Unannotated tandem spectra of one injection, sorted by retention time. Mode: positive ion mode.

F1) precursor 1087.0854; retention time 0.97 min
91.0533[8]
166.0853[20]
188.0714[9]
250.1191[8]
429.0821[7]
490.2165[7]
601.5511[7]
755.1434[5]
887.2400[7]
922.0098[100]
923.0230[30]
924.0256[8]

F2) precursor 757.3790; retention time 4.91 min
82.0696[10]
229.1557[16]
307.1538[10]
314.1914[10]
344.1826[100]
345.1855[19]
388.6914[10]
459.2893[11]
539.0700[10]
577.8923[12]
608.3323[12]
614.7328[11]
640.3883[10]
664.2740[10]

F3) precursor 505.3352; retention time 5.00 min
129.1045[11]
130.0617[14]
183.1535[13]
201.9723[13]
214.0618[11]
284.9810[12]
286.1131[12]
301.0237[11]
331.2390[12]
337.1261[13]
392.1838[11]
408.2016[14]
433.1686[13]
505.3354[100]

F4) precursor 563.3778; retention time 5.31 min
99.0499[11]
102.0962[9]
184.0692[13]
270.9459[10]
274.1226[13]
275.1142[9]
286.1600[12]
322.1485[10]
343.0392[9]
394.9996[11]
435.1857[10]
436.0570[12]
561.3420[9]
563.3755[100]

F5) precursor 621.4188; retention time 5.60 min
144.0796[11]
193.0357[13]
217.1647[16]
230.1071[12]
302.9167[13]
321.9203[13]
346.9828[13]
358.1356[12]
365.0267[16]
390.0844[12]
455.3108[12]
539.7216[14]
558.0148[16]
621.4232[100]

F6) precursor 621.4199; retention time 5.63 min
133.0991[13]
175.1346[15]
217.0886[13]
233.1218[12]
259.9925[12]
264.9296[13]
309.0616[12]
344.1966[12]
373.0425[11]
451.4845[12]
476.5545[11]
535.9691[11]
539.9918[16]
621.4210[100]

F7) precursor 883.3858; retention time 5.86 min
253.9159[17]
447.1697[11]
453.1900[100]
453.3706[12]
454.2009[27]
456.7759[11]
467.7172[12]
543.9469[12]
549.5108[11]
613.0496[11]
661.9841[11]
698.9438[12]
789.0596[11]
851.8948[12]

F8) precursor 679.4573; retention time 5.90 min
151.0090[11]
165.1010[12]
227.1758[10]
261.0218[11]
280.1685[10]
294.0417[11]
377.2114[11]
378.9857[10]
468.2877[12]
526.5062[10]
527.9897[10]
561.6307[13]
579.0823[11]
679.4586[100]

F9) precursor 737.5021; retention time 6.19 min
120.0837[10]
180.9352[10]
303.9624[10]
317.1974[12]
392.9438[12]
437.1905[35]
439.2051[10]
448.1112[9]
509.5810[11]
529.2841[10]
566.4094[11]
577.6155[10]
634.8219[11]
737.5008[100]

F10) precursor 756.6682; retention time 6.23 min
244.0987[18]
246.0986[18]
264.1115[16]
320.8227[17]
437.1937[100]
437.2369[23]
438.1969[19]
453.0416[17]
453.1597[24]
473.1278[16]
474.1644[17]
527.3515[17]
555.9364[16]
661.0349[16]

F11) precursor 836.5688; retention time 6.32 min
151.0117[6]
228.0580[7]
245.1263[7]
294.1831[100]
294.2400[7]
295.1845[21]
340.1844[6]
509.6709[7]
521.5560[8]
565.3734[23]
576.9183[6]
577.9023[7]
663.4622[7]
722.1412[9]

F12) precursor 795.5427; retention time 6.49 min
120.0830[6]
170.0214[6]
175.0347[6]
186.0815[6]
281.2550[7]
315.1794[7]
373.0388[6]
395.7314[6]
422.1762[6]
428.0538[6]
437.2034[7]
499.0461[6]
773.5898[6]
795.5438[100]

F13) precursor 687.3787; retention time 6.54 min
317.1411[10]
323.1590[3]
335.1537[24]
353.1666[19]
354.1696[4]
408.9857[3]
409.1909[100]
409.2645[3]
410.1945[32]
411.1943[8]
431.1401[4]
595.3337[4]
596.3476[7]

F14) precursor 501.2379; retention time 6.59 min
140.1646[14]
169.1359[14]
173.0858[15]
251.0883[15]
317.1422[49]
318.1931[15]
335.1533[100]
336.1494[36]
353.1633[57]
354.1696[15]
368.1590[14]
409.1890[61]
410.1917[24]
434.0626[14]

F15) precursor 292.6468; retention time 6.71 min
108.0602[14]
136.1228[15]
154.9433[14]
192.9530[13]
198.0982[15]
202.1873[13]
210.9659[20]
214.1318[13]
218.1327[13]
228.9768[13]
232.9809[14]
233.1538[19]
249.1851[100]
250.1882[41]

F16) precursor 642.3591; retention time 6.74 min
148.8212[16]
151.0166[17]
152.0959[18]
188.0914[32]
227.1284[16]
251.1074[16]
339.2874[100]
340.2941[24]
340.3422[19]
383.1776[20]
411.3123[16]
456.9794[17]
489.1580[30]
608.3428[17]

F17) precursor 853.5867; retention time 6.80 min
135.0025[11]
140.0659[11]
165.0657[10]
169.0172[13]
170.0421[14]
297.2110[11]
332.1371[15]
486.2637[12]
524.4206[11]
597.3854[13]
768.5057[11]
770.3033[12]
836.9849[11]
853.5822[100]

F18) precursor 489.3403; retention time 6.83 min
175.0293[8]
176.0380[9]
181.1038[7]
184.9469[8]
198.1176[7]
200.1345[9]
203.0672[8]
268.8884[7]
287.1160[9]
316.0409[7]
357.1394[8]
438.2060[7]
457.2556[7]
489.3391[100]

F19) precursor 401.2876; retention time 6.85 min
84.0826[14]
102.0942[13]
132.1032[22]
151.0093[15]
272.9589[12]
274.0208[16]
276.1110[12]
281.2581[15]
294.2913[12]
297.3034[13]
317.2471[13]
333.1267[16]
357.0718[12]
401.2881[100]

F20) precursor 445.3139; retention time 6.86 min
95.0862[14]
115.0382[15]
134.0939[14]
242.9373[15]
247.0145[16]
270.9297[14]
282.9440[14]
294.2878[12]
297.0532[13]
326.0172[14]
387.2079[13]
426.9560[13]
433.3424[16]
445.3137[100]

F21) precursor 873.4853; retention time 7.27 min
80.9550[11]
134.0178[11]
151.0140[12]
176.0668[11]
211.0358[11]
246.0609[11]
285.8337[13]
311.2571[100]
312.2589[29]
341.2077[16]
614.8658[11]
659.9995[13]
835.4254[12]
871.4293[11]

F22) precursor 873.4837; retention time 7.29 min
150.9724[11]
154.1299[10]
176.0614[14]
205.0774[13]
220.2099[10]
280.2417[12]
285.8503[12]
311.2561[100]
312.2659[31]
312.9521[10]
367.2284[10]
516.1531[10]
627.1959[12]
871.0298[13]

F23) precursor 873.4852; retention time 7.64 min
81.0715[9]
111.1151[8]
145.1339[8]
149.1342[8]
208.1554[8]
217.0887[9]
220.2370[11]
311.2595[100]
312.2586[29]
313.2657[10]
313.3116[8]
374.0531[8]
545.7842[8]
817.0961[9]

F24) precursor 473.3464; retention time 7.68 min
95.0806[11]
138.1295[16]
152.0079[10]
165.0556[12]
175.0312[12]
175.1269[11]
228.0914[11]
242.0802[13]
261.9646[12]
294.3119[12]
453.1719[11]
471.2581[13]
471.2926[14]
473.3458[100]

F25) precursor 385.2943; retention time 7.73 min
97.1052[5]
99.1195[6]
153.0728[4]
176.0647[5]
177.0896[6]
181.1228[5]
274.9401[5]
297.3313[5]
324.3261[20]
325.3266[8]
348.3883[4]
375.0499[6]
383.1937[4]
385.2928[100]

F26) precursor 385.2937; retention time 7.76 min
164.9510[7]
175.0322[5]
206.9442[6]
324.3250[22]
325.3004[7]
325.3296[12]
327.2574[8]
341.1868[8]
346.1989[5]
348.2771[7]
383.2402[5]
383.3028[7]
383.4430[5]
385.2926[100]

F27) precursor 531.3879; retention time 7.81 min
84.0826[13]
148.1163[13]
151.1510[11]
177.0497[15]
229.1461[17]
242.2840[14]
246.8945[15]
258.9997[11]
281.1415[11]
289.1643[10]
362.1589[11]
414.2606[12]
475.2663[12]
531.3844[100]

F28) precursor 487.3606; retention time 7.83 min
132.9867[5]
135.0810[5]
193.0880[5]
221.9691[5]
253.1402[5]
265.1852[5]
283.1752[5]
328.9420[7]
371.1513[6]
384.9971[7]
417.2968[5]
429.1277[6]
457.3111[5]
487.3611[100]

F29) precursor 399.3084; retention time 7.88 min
95.0843[16]
149.0103[12]
149.0661[14]
170.8985[14]
186.1409[13]
199.1429[11]
204.1052[9]
208.1121[14]
214.9905[10]
285.1118[12]
345.1263[10]
390.7049[15]
397.2311[20]
399.3081[100]

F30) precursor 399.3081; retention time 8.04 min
151.0089[11]
154.1618[13]
163.1171[10]
185.0816[10]
193.0518[12]
211.1395[9]
237.1097[10]
255.2154[9]
265.1100[10]
285.0906[13]
285.1028[12]
365.9759[12]
397.2330[30]
399.3061[100]

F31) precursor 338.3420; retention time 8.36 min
119.0816[6]
127.0395[7]
135.0763[5]
152.1070[8]
178.1225[6]
182.1175[6]
183.1006[5]
194.0818[10]
195.0899[13]
221.9986[6]
224.1272[100]
225.1332[20]
227.1583[7]
336.2538[27]

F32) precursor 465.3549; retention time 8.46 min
102.0962[12]
117.0727[11]
137.0590[18]
154.0387[11]
181.0610[12]
184.0639[12]
353.2340[20]
354.2357[15]
368.3556[13]
413.3427[12]
447.1903[13]
463.2520[12]
463.4060[13]
465.3555[100]

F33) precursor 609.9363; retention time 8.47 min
132.0987[100]
157.1085[61]
175.1319[67]
186.1261[92]
204.1508[84]
233.1696[74]
242.8475[55]
289.1136[58]
293.0989[60]
447.2997[63]
477.3141[57]
495.2251[55]
607.4017[65]
608.3428[55]

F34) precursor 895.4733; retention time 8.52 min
237.2237[9]
274.9713[12]
311.2583[59]
323.0127[10]
409.0456[11]
448.2462[9]
465.3702[16]
466.3539[16]
505.2913[11]
549.1791[9]
567.2077[12]
585.2215[100]
586.2208[11]
895.4714[33]

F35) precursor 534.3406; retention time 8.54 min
94.0829[7]
142.1653[6]
150.0534[7]
222.1068[11]
268.2665[7]
299.2951[8]
307.1081[9]
332.1155[9]
335.2218[9]
343.2128[7]
422.2206[28]
475.3882[7]
497.3158[8]
534.3397[100]

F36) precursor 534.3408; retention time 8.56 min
222.1070[9]
223.1169[7]
278.1653[6]
363.1419[6]
366.1472[9]
393.8908[6]
422.2176[33]
423.2200[9]
447.1445[8]
465.3599[6]
472.5102[6]
478.2836[15]
493.3295[6]
534.3394[100]

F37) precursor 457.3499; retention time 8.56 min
109.0669[6]
126.0956[6]
165.1296[6]
170.0630[7]
176.0646[7]
181.1173[5]
188.0691[5]
237.1076[5]
279.1388[5]
297.1495[5]
315.1583[5]
332.7027[7]
348.1432[5]
457.3499[100]

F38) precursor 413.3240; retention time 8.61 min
84.0835[12]
110.1093[6]
133.0806[7]
159.0956[7]
226.8827[9]
232.8320[8]
237.1470[7]
283.1048[8]
299.2645[6]
349.3419[7]
369.2317[6]
380.9238[7]
394.8101[6]
413.3231[100]

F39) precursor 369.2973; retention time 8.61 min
129.1044[14]
135.1110[11]
189.1172[12]
200.1092[10]
215.1363[13]
257.0294[14]
268.2694[15]
283.2653[12]
304.1670[10]
324.3250[33]
325.3305[15]
327.1416[13]
367.3628[10]
369.2982[100]

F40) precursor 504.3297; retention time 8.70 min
133.0599[17]
151.0751[31]
151.1142[19]
163.1098[32]
173.1354[17]
181.1214[41]
197.0813[19]
231.1152[15]
236.1275[64]
392.2077[17]
457.3488[16]
466.3802[17]
502.3044[21]
504.3299[100]

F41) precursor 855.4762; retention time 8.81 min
98.1047[13]
136.1296[13]
155.0273[13]
211.0419[14]
237.2237[25]
265.3115[13]
299.2020[13]
311.2574[100]
312.2634[35]
465.3573[18]
466.3635[18]
551.5037[25]
585.4727[13]
853.5723[25]

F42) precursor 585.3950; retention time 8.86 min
171.1171[40]
185.1091[38]
189.1448[35]
213.1527[39]
234.1493[56]
260.9616[33]
262.1462[38]
280.1561[39]
283.2652[57]
403.2490[34]
411.2426[39]
421.2587[100]
422.2648[40]
449.2835[61]

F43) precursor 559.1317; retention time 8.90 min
146.9115[6]
333.0106[6]
346.7843[7]
355.0711[7]
357.0804[7]
358.0642[6]
362.1761[7]
370.2180[6]
392.3198[8]
395.8615[6]
418.9308[5]
501.4155[6]
556.4662[5]
559.1351[100]

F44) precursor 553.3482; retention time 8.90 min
223.0642[58]
224.0655[22]
258.1480[25]
266.9937[17]
297.0800[19]
299.0592[41]
355.0689[64]
371.0968[38]
373.1058[19]
550.3655[32]
550.4659[17]
551.3723[28]
551.4891[19]
553.3497[100]

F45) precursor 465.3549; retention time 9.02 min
135.0786[9]
143.0458[9]
163.1140[10]
172.1168[10]
181.2160[11]
206.1606[9]
210.1186[11]
212.1608[10]
247.1631[11]
309.0680[9]
352.1750[9]
353.2299[32]
421.0001[9]
465.3548[100]

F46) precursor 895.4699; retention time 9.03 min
256.9592[18]
274.9702[15]
311.2650[25]
349.0112[13]
465.3551[25]
505.2570[15]
563.4864[13]
564.4995[23]
585.2196[79]
586.2292[32]
586.7383[14]
877.4637[14]
893.5050[14]
895.4679[100]

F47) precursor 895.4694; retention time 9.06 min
274.9704[40]
293.6943[18]
311.2604[36]
479.2349[18]
505.2522[24]
563.5038[27]
563.5642[18]
567.2065[23]
568.2080[25]
585.2191[59]
586.2239[42]
779.4045[17]
893.5823[21]
895.4693[100]

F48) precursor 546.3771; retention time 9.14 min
65.0505[11]
101.0645[13]
139.0749[10]
276.1618[11]
277.1958[10]
290.1694[9]
304.1564[15]
416.2340[15]
433.3387[10]
434.2538[64]
435.2469[11]
490.3487[14]
543.4185[10]
546.3781[100]

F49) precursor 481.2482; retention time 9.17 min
111.0794[12]
176.0670[11]
212.8796[12]
235.0638[11]
237.1409[13]
332.1767[11]
366.1936[15]
425.1801[19]
425.3062[10]
425.7532[10]
441.3456[10]
479.3569[11]
479.3983[10]
481.2466[100]

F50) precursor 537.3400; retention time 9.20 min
123.0866[25]
165.0579[21]
166.0619[16]
185.0809[21]
211.0534[18]
213.0788[38]
214.0811[16]
219.1142[16]
236.1320[26]
269.1394[16]
425.2148[28]
426.2179[19]
477.3313[19]
537.3428[100]

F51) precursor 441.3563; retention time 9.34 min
120.0828[23]
146.9117[12]
149.0955[10]
166.0855[16]
175.0321[10]
184.8876[9]
185.0471[11]
189.1667[9]
310.3105[9]
328.2089[9]
331.2104[10]
397.2674[9]
438.1899[9]
441.3551[100]

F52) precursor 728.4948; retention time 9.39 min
175.1329[10]
215.1469[12]
273.1857[8]
367.1760[11]
455.1711[8]
553.5208[9]
591.5339[30]
592.5321[14]
685.4366[85]
686.4377[100]
687.4395[16]
689.2598[8]
725.9990[8]
726.5255[12]

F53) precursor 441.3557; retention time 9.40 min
88.9657[10]
157.0961[9]
161.0197[9]
183.1402[9]
184.8901[7]
222.1618[8]
277.2157[9]
322.2061[9]
340.1591[8]
348.7889[7]
374.3224[9]
397.2119[7]
439.4100[16]
441.3567[100]

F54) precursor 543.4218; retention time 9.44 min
156.0612[17]
162.8816[15]
183.0711[27]
184.0559[16]
185.0822[25]
204.1196[16]
246.0177[14]
258.1369[25]
313.2764[14]
333.9292[19]
350.2419[14]
371.2608[16]
482.3756[26]
543.4239[100]

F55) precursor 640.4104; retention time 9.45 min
117.0942[15]
143.0388[16]
177.1184[14]
200.1200[18]
203.1260[32]
277.1243[15]
283.2587[15]
322.1322[16]
510.3157[16]
536.4199[18]
637.3900[20]
637.5498[20]
638.4031[15]
640.4085[100]

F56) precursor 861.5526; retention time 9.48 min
415.1785[46]
416.1803[48]
471.2363[67]
472.2454[32]
527.3006[100]
528.2988[43]
551.3499[24]
563.2253[26]
564.2327[31]
581.2388[34]
583.3602[25]
619.2825[30]
637.3069[25]
731.4113[27]

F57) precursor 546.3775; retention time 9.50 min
137.0610[8]
165.0536[11]
167.0676[9]
183.0635[25]
225.0748[9]
269.1024[7]
377.1907[15]
432.2367[8]
434.2502[21]
437.2165[8]
489.3158[8]
490.3179[7]
544.3604[16]
546.3751[100]

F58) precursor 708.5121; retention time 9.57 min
178.1625[11]
201.2217[12]
470.1106[12]
495.2684[39]
496.2684[14]
537.5076[10]
551.3373[100]
552.3316[21]
607.3954[81]
608.3983[64]
609.3988[18]
663.4532[54]
664.4551[33]
706.4584[17]

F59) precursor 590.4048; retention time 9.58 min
199.0114[11]
315.0524[9]
342.7709[9]
366.1437[16]
366.1697[13]
375.3577[12]
378.2634[9]
382.1941[9]
478.2782[19]
480.2811[13]
533.3785[9]
587.5265[11]
587.5733[16]
590.4028[100]

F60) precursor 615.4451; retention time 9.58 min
90.0565[12]
129.1091[13]
137.0688[21]
155.1017[13]
157.0837[14]
178.9036[12]
217.1591[18]
285.1055[12]
443.2729[15]
535.4264[12]
582.3704[13]
602.4885[11]
612.4124[13]
615.4467[100]

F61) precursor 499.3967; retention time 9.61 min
133.9834[11]
142.9341[11]
162.0706[10]
177.0893[10]
184.8864[12]
217.1822[9]
239.0949[10]
240.8533[9]
248.2300[13]
397.2271[9]
439.6552[10]
486.3026[10]
496.3225[11]
499.3954[100]

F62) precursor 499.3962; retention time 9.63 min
87.0503[13]
93.0751[9]
178.0959[8]
227.1252[8]
250.8835[8]
264.1888[11]
277.2483[8]
308.9631[8]
329.2492[9]
347.2159[10]
389.2482[10]
488.3254[8]
497.3564[8]
499.3958[100]

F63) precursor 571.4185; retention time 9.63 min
86.1015[17]
117.0726[14]
138.8661[13]
144.9207[16]
164.0760[13]
246.1920[15]
273.1163[14]
285.1217[14]
315.2000[13]
329.1504[18]
347.1566[15]
448.3046[13]
569.3699[14]
571.4148[100]

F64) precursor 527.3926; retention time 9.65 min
101.0623[10]
165.0960[10]
184.8886[12]
221.1166[10]
227.0952[11]
247.9480[11]
400.0687[10]
483.1772[8]
507.4244[10]
514.3846[10]
520.3985[8]
520.5663[9]
524.4788[11]
527.3934[100]

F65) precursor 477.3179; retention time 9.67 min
97.0285[8]
125.0588[8]
153.0560[33]
154.0568[11]
293.1767[13]
305.1718[10]
306.1634[9]
311.3027[14]
365.1943[49]
366.1952[22]
367.2209[9]
373.2338[8]
475.3534[9]
477.3178[100]

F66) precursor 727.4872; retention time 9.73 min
194.9994[6]
343.2022[6]
361.2120[6]
388.2453[6]
560.3857[5]
591.5449[4]
607.4797[4]
670.4233[4]
685.4365[100]
685.6990[4]
686.4376[53]
686.5123[5]
687.4455[15]
727.4847[25]

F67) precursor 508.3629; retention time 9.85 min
118.0879[15]
121.0288[8]
139.0771[6]
149.0233[100]
150.0315[18]
151.0288[6]
167.0329[16]
168.0364[7]
190.1246[8]
279.1617[9]
404.9908[6]
447.3669[9]
505.3332[8]
505.3896[5]

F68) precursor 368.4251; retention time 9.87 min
99.0462[10]
127.0442[18]
150.1410[14]
184.1693[9]
184.1962[11]
184.8849[10]
185.1769[10]
189.1092[8]
205.1947[12]
313.2343[10]
324.3217[18]
325.3341[9]
351.3218[12]
368.4274[100]

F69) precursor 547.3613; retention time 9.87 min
140.0730[12]
156.9915[13]
157.0844[100]
189.0135[19]
204.1737[14]
248.1222[13]
253.2448[13]
301.1449[18]
406.3326[13]
413.2673[98]
414.2735[23]
491.2961[14]
545.3602[23]
547.3594[12]

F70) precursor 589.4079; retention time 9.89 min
59.9888[7]
122.1074[6]
162.8741[8]
175.0979[6]
199.1302[100]
200.1334[23]
201.1316[6]
245.1114[6]
249.1207[6]
286.1441[14]
337.2580[7]
413.2665[12]
414.2673[8]
587.5465[6]

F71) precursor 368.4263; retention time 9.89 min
99.0483[13]
101.0605[8]
110.1032[6]
111.0900[10]
127.0372[5]
161.0601[6]
256.2623[7]
324.3311[16]
325.3314[6]
344.1489[10]
349.3275[7]
363.6877[5]
366.2550[8]
368.4278[100]

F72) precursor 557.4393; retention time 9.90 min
189.0246[11]
207.0814[14]
217.0478[13]
236.0619[13]
331.1562[11]
385.8795[13]
386.2346[35]
422.4378[13]
424.2785[12]
443.2969[11]
486.3301[11]
511.9316[13]
536.8627[12]
557.4399[100]

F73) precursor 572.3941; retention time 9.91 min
177.0888[27]
202.1222[30]
220.1292[25]
247.1084[27]
248.1283[47]
267.1428[18]
295.1893[22]
331.2380[22]
400.2511[18]
457.2925[17]
460.2680[29]
461.3025[28]
512.3711[27]
572.3960[100]

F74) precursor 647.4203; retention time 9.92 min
115.0854[23]
137.0702[19]
147.1215[12]
193.0554[12]
209.7908[15]
235.1345[17]
260.1716[13]
281.1437[13]
367.2908[13]
413.2661[22]
494.3416[13]
535.2901[15]
645.4390[15]
647.4182[100]

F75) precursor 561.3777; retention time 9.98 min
157.0838[14]
171.0624[14]
175.1085[14]
197.0812[13]
228.9208[15]
237.1133[32]
260.1306[14]
347.2242[20]
449.2629[14]
457.2861[17]
515.3186[25]
559.3859[46]
559.5199[31]
561.3752[100]

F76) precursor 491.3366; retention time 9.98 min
123.1178[14]
126.0756[14]
208.1355[12]
239.1446[12]
267.0860[17]
284.8181[18]
297.3450[15]
325.8239[16]
379.2059[78]
381.2194[18]
432.3298[12]
447.3423[15]
489.3830[12]
491.3369[100]

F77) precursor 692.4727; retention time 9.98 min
98.0281[14]
190.9002[15]
284.1519[20]
520.3288[25]
549.4863[17]
551.4944[23]
580.3530[14]
611.4791[15]
632.4541[26]
633.4534[17]
682.4041[14]
689.5174[75]
690.5206[40]
692.4703[100]

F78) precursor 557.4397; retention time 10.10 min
121.1011[4]
232.1167[8]
237.1931[5]
277.0335[4]
289.1678[4]
371.1405[4]
373.2345[4]
437.2787[4]
457.2800[5]
480.8518[4]
514.3452[4]
515.3011[4]
555.3651[4]
557.4371[100]

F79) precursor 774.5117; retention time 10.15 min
288.1646[4]
306.1682[5]
334.1638[9]
335.1652[4]
559.4331[4]
602.3664[4]
605.3939[6]
654.4728[4]
713.4887[5]
714.4819[9]
715.4920[4]
772.0187[6]
772.4927[15]
774.5117[100]

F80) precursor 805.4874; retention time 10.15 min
267.1274[22]
415.1743[100]
416.1763[20]
471.2397[52]
472.2467[46]
527.2976[77]
528.3024[41]
563.2313[22]
581.2365[46]
582.2365[17]
583.3672[20]
619.2915[20]
675.3527[21]
731.4440[18]

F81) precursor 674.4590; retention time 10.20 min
250.1431[20]
266.1289[10]
293.1704[14]
293.2278[17]
294.1332[47]
294.1700[16]
295.1378[10]
312.1471[12]
418.2956[11]
421.2513[21]
441.2902[11]
477.3152[10]
533.3878[19]
674.4598[100]

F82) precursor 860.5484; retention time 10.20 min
378.1866[11]
415.1720[22]
471.2397[21]
472.2432[11]
527.2983[15]
564.2250[9]
569.8772[9]
732.4174[8]
800.5329[10]
801.5265[13]
856.5702[8]
858.5361[17]
858.5966[13]
860.5470[100]

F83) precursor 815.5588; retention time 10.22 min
117.0925[48]
119.1075[16]
175.1333[24]
176.1344[16]
186.1190[32]
215.1454[21]
244.1674[23]
265.1784[16]
272.2004[19]
302.2107[33]
302.8228[17]
753.4515[16]
813.5687[20]
815.5601[100]

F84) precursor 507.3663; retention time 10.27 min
77.0420[13]
107.9653[13]
134.0251[13]
168.9813[13]
193.0472[11]
253.2672[13]
296.2151[14]
342.3115[14]
354.9571[14]
393.2208[19]
395.2406[24]
396.2390[15]
505.3449[15]
507.3659[100]

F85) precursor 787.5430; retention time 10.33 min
162.9070[14]
239.0152[14]
253.1118[14]
292.0959[16]
371.2440[14]
471.2878[14]
480.1938[15]
705.5369[21]
706.5512[17]
718.4924[15]
727.5214[51]
728.5212[26]
785.5274[16]
787.5428[100]

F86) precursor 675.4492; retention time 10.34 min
99.0802[17]
157.1230[29]
200.1205[17]
215.1656[19]
226.9478[18]
233.1841[26]
235.1615[19]
264.9586[17]
343.2419[19]
354.2339[16]
568.4412[17]
605.3970[25]
612.4841[20]
675.4526[100]

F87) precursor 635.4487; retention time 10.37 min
135.1177[12]
157.0824[12]
302.8722[12]
355.3727[13]
363.1706[12]
501.5097[12]
505.3144[12]
508.4025[12]
521.3032[14]
523.3219[52]
632.1263[15]
633.4362[78]
633.5212[19]
635.4532[100]

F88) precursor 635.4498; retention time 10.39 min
162.0659[12]
203.1242[8]
284.8214[8]
364.1644[9]
521.3093[9]
522.3061[12]
523.2838[9]
523.3244[29]
524.3319[22]
563.0093[8]
632.4399[13]
632.8565[9]
633.4327[59]
635.4512[100]

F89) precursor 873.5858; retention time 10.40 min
138.9602[22]
196.8748[16]
233.0783[14]
308.1608[15]
311.2571[16]
373.1966[15]
434.2168[16]
435.9875[15]
441.2184[17]
563.3773[15]
792.9348[15]
813.5643[26]
871.5904[17]
873.5790[100]

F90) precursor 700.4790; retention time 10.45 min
150.0947[13]
228.2383[13]
260.1656[12]
274.1426[14]
290.1422[11]
320.1497[20]
322.1523[15]
446.2577[12]
561.4807[25]
562.4837[12]
697.5131[21]
698.4387[20]
698.5110[24]
700.4754[100]

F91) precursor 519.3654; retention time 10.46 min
234.1472[10]
295.1118[19]
296.1218[13]
333.1410[9]
407.2365[31]
408.2409[14]
463.3056[9]
512.1825[9]
516.3677[14]
517.2931[12]
517.3336[10]
517.3789[12]
517.4462[11]
519.3687[100]

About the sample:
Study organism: Homo sapiens
Instrument: maXis
Preparation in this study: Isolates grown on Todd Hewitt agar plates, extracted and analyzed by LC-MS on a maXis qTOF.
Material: clinical isolate from cystic fibrosis patient
Medium: Todd Hewitt agar
Dataset: CF Strains Todd Hewitt Agar
